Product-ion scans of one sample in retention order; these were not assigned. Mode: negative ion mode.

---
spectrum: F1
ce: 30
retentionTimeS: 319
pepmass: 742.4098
peaks:
- [698.365, 9]
- [698.406, 4]
- [742.413, 100]

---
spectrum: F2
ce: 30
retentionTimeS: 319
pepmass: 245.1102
peaks:
- [40.020, 5]
- [69.035, 5]
- [73.030, 3]
- [96.047, 4]
- [111.064, 8]
- [121.044, 30]
- [122.031, 4]
- [123.045, 16]
- [123.072, 4]
- [128.071, 4]
- [138.946, 13]
- [150.060, 5]
- [151.060, 100]
- [167.055, 11]
- [168.064, 61]
- [169.075, 10]
- [183.087, 12]
- [186.073, 8]

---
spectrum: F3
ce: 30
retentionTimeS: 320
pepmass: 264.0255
peaks:
- [59.012, 60]
- [166.053, 100]

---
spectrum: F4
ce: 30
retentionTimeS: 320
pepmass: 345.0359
peaks:
- [59.016, 13]
- [61.988, 21]
- [123.050, 24]
- [150.058, 43]
- [167.053, 76]
- [220.875, 13]
- [220.888, 100]

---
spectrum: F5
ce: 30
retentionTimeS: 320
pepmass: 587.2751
peaks:
- [244.087, 17]
- [557.237, 9]
- [587.281, 100]

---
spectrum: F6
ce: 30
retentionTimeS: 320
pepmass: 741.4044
peaks:
- [741.412, 100]
- [741.454, 12]

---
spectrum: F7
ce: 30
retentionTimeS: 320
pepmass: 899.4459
peaks:
- [156.989, 7]
- [899.454, 100]

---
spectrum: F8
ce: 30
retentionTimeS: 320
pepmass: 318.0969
peaks:
- [70.030, 90]
- [148.009, 50]
- [157.965, 26]
- [169.082, 100]

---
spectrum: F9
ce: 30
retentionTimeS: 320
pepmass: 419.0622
peaks:
- [84.993, 4]
- [112.986, 29]
- [145.014, 100]
- [182.916, 3]
- [271.026, 4]
- [273.043, 3]
- [299.021, 5]
- [303.058, 6]
- [320.824, 8]
- [359.041, 56]
- [419.068, 70]

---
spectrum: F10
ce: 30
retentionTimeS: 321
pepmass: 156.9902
peaks:
- [59.015, 100]

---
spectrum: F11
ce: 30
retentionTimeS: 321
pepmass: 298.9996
peaks:
- [59.015, 67]
- [59.983, 3]
- [60.995, 5]
- [98.949, 52]
- [100.974, 7]
- [154.905, 9]
- [156.937, 13]
- [157.031, 15]
- [198.899, 32]
- [201.027, 38]
- [236.863, 100]
- [236.886, 5]

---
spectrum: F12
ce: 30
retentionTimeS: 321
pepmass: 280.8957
peaks:
- [59.015, 47]
- [138.925, 100]
- [182.918, 49]

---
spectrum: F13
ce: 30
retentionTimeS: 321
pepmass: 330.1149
peaks:
- [89.023, 12]
- [141.110, 59]
- [183.120, 100]

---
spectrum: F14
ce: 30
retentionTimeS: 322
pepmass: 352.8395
peaks:
- [59.014, 100]
- [100.969, 5]
- [156.938, 18]
- [156.993, 7]
- [198.900, 13]
- [254.859, 21]

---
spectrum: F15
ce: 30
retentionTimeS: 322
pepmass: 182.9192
peaks:
- [59.018, 38]
- [60.996, 29]
- [99.967, 37]
- [137.016, 100]
- [165.019, 16]

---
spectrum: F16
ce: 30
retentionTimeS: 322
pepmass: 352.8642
peaks:
- [59.015, 100]
- [100.962, 4]
- [156.988, 5]
- [198.896, 9]

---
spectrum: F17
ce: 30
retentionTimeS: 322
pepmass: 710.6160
peaks:
- [512.683, 100]
- [514.679, 42]

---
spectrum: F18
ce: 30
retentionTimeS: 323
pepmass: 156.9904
peaks:
- [59.015, 100]

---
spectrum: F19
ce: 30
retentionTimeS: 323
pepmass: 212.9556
peaks:
- [58.830, 6]
- [59.015, 100]
- [59.975, 9]

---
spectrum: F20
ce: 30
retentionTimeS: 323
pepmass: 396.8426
peaks:
- [59.014, 6]
- [158.999, 4]
- [198.898, 4]
- [201.025, 15]
- [236.862, 100]
- [254.862, 12]
- [272.841, 5]

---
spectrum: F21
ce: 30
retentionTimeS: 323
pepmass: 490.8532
peaks:
- [59.015, 100]
- [156.989, 72]
- [157.003, 38]
- [292.801, 52]
- [366.844, 15]

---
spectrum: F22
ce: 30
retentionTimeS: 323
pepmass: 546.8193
peaks:
- [116.959, 100]

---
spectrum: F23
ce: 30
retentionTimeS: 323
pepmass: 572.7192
peaks:
- [236.867, 28]
- [336.810, 23]
- [374.775, 100]
- [374.796, 24]
- [376.779, 36]
- [376.796, 38]
- [412.875, 5]
- [430.741, 90]
- [474.708, 15]
- [474.730, 22]
- [474.739, 10]

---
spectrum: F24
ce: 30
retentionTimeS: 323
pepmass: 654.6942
peaks:
- [156.990, 3]
- [236.878, 10]
- [334.829, 40]
- [352.854, 18]
- [390.797, 10]
- [432.818, 100]
- [456.770, 7]
- [458.732, 45]
- [458.765, 10]
- [516.669, 33]

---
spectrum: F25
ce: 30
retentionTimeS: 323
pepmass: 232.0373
peaks:
- [78.919, 41]
- [113.016, 65]
- [129.019, 35]
- [139.019, 81]
- [170.958, 100]

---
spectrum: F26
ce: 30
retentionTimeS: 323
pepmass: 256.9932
peaks:
- [59.014, 100]
- [60.994, 5]
- [114.977, 5]
- [158.961, 3]

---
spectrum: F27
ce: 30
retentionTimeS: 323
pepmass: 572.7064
peaks:
- [374.770, 100]
- [376.771, 22]
- [376.790, 56]
- [430.750, 24]
- [474.718, 50]

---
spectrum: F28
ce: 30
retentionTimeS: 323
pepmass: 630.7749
peaks:
- [334.837, 72]
- [336.863, 36]
- [390.792, 20]
- [408.770, 20]
- [432.813, 62]
- [506.733, 100]
- [506.747, 67]

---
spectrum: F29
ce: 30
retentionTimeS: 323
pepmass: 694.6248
peaks:
- [374.768, 24]
- [434.796, 5]
- [434.817, 4]
- [472.752, 100]
- [490.776, 38]
- [570.700, 3]
- [570.720, 28]

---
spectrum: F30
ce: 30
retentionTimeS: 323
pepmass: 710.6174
peaks:
- [512.665, 75]
- [512.691, 100]
- [514.678, 75]
- [514.692, 25]
- [568.652, 26]
- [648.611, 28]

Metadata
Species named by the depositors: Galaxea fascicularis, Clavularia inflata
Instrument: ABI Sciex 6600 TripleTOF
Study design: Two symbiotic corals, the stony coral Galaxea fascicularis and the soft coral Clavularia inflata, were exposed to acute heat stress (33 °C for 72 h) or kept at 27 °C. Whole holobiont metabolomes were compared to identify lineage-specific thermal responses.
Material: whole coral holobiont
Time: 72 h
Method: HILIC, negative mode
Treatment: control (27 °C)
Dataset: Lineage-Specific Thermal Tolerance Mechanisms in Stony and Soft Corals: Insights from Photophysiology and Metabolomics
